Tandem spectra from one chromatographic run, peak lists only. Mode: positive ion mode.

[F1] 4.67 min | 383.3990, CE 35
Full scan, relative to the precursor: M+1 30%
strong (>30%): 145.0859 193.1339 220.9504 313.1753 372.4081
medium (5-30%): 78.9639 79.0270 128.9531 145.0531 155.9944 158.8471 284.7719

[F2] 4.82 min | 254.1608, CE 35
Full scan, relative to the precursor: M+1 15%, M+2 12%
strong (>30%): 192.0766 209.1032
medium (5-30%): 128.9535 149.0711
weak (<5%): 175.0504

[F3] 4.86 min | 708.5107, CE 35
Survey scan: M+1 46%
strong (>30%): 327.0785 383.1402 439.2037 495.2655 607.3890 663.4548
medium (5-30%): 69.9178 130.9884 551.3286 597.0073

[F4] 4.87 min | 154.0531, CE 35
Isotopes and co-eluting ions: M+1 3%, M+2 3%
strong (>30%): 58.0659 154.0532
medium (5-30%): 59.0737 72.0814
weak (<5%): 79.0409 108.0810 109.0650 111.0918 126.0915

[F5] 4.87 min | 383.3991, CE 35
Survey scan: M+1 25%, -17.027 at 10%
strong (>30%): 193.1335 215.0563
medium (5-30%): 100.1230 128.9538 165.1387 274.0322 313.1759 323.7605 327.8885 330.1410

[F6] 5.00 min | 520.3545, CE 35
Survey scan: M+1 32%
strong (>30%): 61.9085 75.8863 87.1152 158.8865 251.0461 307.1095 363.1716 419.2334 421.2905 430.3778 471.4860 475.2979

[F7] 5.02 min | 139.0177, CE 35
strong (>30%): 121.0398
medium (5-30%): 56.9657
weak (<5%): 93.0451 97.0726 111.0559 111.0917

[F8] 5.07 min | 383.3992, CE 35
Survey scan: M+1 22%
strong (>30%): 193.1339 215.0520 215.0655 313.1759
medium (5-30%): 79.0495 99.9931 120.9464 125.1496 128.9539 152.1115 193.1722 235.9947 251.8942 301.9730 325.3316 380.1710

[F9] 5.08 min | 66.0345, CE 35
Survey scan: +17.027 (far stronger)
strong (>30%): 66.0345
weak (<5%): 50.0960 59.3785

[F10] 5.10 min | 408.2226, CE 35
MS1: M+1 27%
strong (>30%): 54.9090 54.9758 56.0633 157.0749 195.1230 297.8156 322.9105

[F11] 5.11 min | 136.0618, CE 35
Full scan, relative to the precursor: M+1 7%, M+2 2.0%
strong (>30%): 136.0618
weak (<5%): 119.0354

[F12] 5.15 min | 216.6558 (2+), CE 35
strong (>30%): 95.0496 142.9962 143.9996 160.0228
medium (5-30%): 50.8259 53.7379 53.7785 57.0706 63.5151 64.0693 69.5132 72.5242 72.6159 89.0601 95.7913 99.9661 109.0873 111.0443 116.6224 121.7559 126.6826 129.4010 155.0703 161.0263 173.0806 199.0965 226.8661 238.9798 241.7612 264.3897 311.4713 380.0930 398.6622

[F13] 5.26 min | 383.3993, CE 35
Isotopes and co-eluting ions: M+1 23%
strong (>30%): 128.9538 193.1332 215.0562 215.0694 313.1757 365.2069
medium (5-30%): 57.0125 64.0966 74.0635 75.0096 79.0663 79.0911 86.9606 89.0554 251.0647 285.7720

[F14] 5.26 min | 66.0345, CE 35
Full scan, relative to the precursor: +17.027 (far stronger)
strong (>30%): 66.0345
weak (<5%): 50.0969 53.4903

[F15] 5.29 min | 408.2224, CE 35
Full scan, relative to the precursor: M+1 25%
strong (>30%): 215.9487
medium (5-30%): 58.9937 72.1054 75.0053 128.8270 159.9737 195.1231 215.9363 301.9984 338.1886 380.0094 389.1220 393.2119

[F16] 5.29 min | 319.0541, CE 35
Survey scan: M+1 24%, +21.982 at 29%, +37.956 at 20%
strong (>30%): 144.9929 215.1829 234.0768
medium (5-30%): 77.1050 95.0860 112.0737 128.9539 215.1697 258.1468 272.1966 291.0933 296.0995 301.3362 314.1082
weak (<5%): 82.9131

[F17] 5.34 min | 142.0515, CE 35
strong (>30%): 114.0917 135.0211

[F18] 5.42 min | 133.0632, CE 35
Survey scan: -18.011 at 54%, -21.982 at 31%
strong (>30%): 106.1417 111.0087 133.0638

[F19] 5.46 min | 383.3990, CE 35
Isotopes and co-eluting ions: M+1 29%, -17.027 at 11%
strong (>30%): 193.1336 215.0623 313.1756
medium (5-30%): 79.0752 80.0510 105.9864 107.9669 150.0471 211.9523 215.0493

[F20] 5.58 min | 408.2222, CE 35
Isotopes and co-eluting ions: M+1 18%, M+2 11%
strong (>30%): 195.1232 218.0276 322.9095
medium (5-30%): 59.9747 78.8816 128.8862 133.0863 156.1016 215.9031 271.9004 348.0947 379.7751 384.9733

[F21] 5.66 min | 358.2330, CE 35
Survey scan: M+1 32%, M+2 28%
strong (>30%): 181.8063 249.8586 313.1757
medium (5-30%): 59.0593 78.9200 78.9343 78.9373 101.9780 103.0309 105.1178 116.9592 183.9557 202.0779

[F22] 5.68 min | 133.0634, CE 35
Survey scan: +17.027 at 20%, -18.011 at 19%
strong (>30%): 63.9418 88.0221 93.9462 105.0703 133.0638

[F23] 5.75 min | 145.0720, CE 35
strong (>30%): 145.0722
medium (5-30%): 101.0554 121.9664
weak (<5%): 62.9298 100.0795 100.0856 101.0615 101.0827 102.0587 130.0533 130.0596 131.0567

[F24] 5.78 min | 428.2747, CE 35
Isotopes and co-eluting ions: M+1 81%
strong (>30%): 54.9452 58.0117 58.0811 63.9406 72.9104 84.9117 95.9916 260.1685 294.1917 325.3289 344.6883 377.9820

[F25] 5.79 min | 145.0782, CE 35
strong (>30%): 145.0783
medium (5-30%): 100.0793 100.0855 101.0552 101.0614 102.0586 121.9663 130.0531
weak (<5%): 62.9297 101.0826 130.0594

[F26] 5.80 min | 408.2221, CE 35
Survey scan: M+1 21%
strong (>30%): 192.9008 195.1231 226.8882 244.1756 246.1953 270.9741 305.8969 370.7419

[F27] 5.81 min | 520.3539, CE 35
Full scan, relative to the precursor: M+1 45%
strong (>30%): 78.9043 128.1692 251.0462 271.7914 307.1092 324.0747 363.1717 419.2321 475.2970
medium (5-30%): 160.1772 165.9247

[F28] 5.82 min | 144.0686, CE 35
strong (>30%): 144.0687
weak (<5%): 99.0760 99.0822 100.0519 100.0581 100.0793 100.0854 101.0552 101.0614 102.0585 121.9662 129.0498 129.0560 130.0532

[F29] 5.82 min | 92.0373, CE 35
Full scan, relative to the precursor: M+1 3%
strong (>30%): 52.0189
medium (5-30%): 65.0267 92.0375

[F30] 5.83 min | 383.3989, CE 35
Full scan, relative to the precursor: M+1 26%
strong (>30%): 193.1337 220.1852
medium (5-30%): 53.0494 54.0489 54.9627 107.9671 139.0487 196.1698 265.9369 313.1758 313.2669 315.9479 318.9247 365.2069 379.3957

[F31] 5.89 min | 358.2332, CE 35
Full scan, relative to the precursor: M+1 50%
strong (>30%): 313.1755 358.2284
medium (5-30%): 63.9755 109.8797 113.9321

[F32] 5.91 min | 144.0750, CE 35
strong (>30%): 144.0750
medium (5-30%): 99.0760 99.0822 100.0520 100.0582 101.0553
weak (<5%): 100.0794 100.0855 101.0615 102.0587 121.9663 129.0498 129.0560 130.0533

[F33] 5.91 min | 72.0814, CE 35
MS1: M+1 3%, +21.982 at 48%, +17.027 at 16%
strong (>30%): 72.0814
medium (5-30%): 55.0550 57.0581
weak (<5%): 53.0394 56.0503

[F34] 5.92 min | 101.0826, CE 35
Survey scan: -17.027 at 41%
strong (>30%): 101.0827
weak (<5%): 59.0611 63.9363 74.0971 84.0812

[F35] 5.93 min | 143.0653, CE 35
strong (>30%): 143.0653
medium (5-30%): 100.0519
weak (<5%): 98.0727 98.0788 99.0485 99.0547 99.0760 100.0578 101.0554 128.0465 128.0527 129.0500

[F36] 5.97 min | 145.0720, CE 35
strong (>30%): 145.0721
medium (5-30%): 101.0553
weak (<5%): 100.0794 100.0855 101.0614 101.0826 102.0586 121.9662 130.0532 130.0594 131.0567

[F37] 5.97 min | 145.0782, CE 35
strong (>30%): 145.0785
medium (5-30%): 100.0794 100.0856 101.0553 101.0615 130.0533
weak (<5%): 62.9298 101.0826 102.0586 121.9664 130.0596 131.0569

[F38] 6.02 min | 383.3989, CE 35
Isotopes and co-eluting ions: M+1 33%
strong (>30%): 193.1334 214.1204
medium (5-30%): 68.9118 69.0708 106.1225 127.1393 128.9536 165.1382 196.0039 214.9878 215.9553 256.1895 309.9104 313.1754 365.2077

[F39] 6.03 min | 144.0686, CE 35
strong (>30%): 144.0688
weak (<5%): 99.0760 99.0822 100.0520 100.0581 100.0794 101.0553 101.0613 102.0586 121.9662 129.0499 129.0561 130.0531 130.0595

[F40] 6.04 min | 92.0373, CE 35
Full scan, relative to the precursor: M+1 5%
strong (>30%): 52.0190
medium (5-30%): 65.0266 65.0392 92.0373

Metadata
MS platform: Q Exactive
Method: HILIC positive mode DDA
Run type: pooled QC
Sample: chromatography: HILIC; SeQuant ZIC- pHILIC (150 x 2.1mm,5um); material: Marine particulate matter
Project: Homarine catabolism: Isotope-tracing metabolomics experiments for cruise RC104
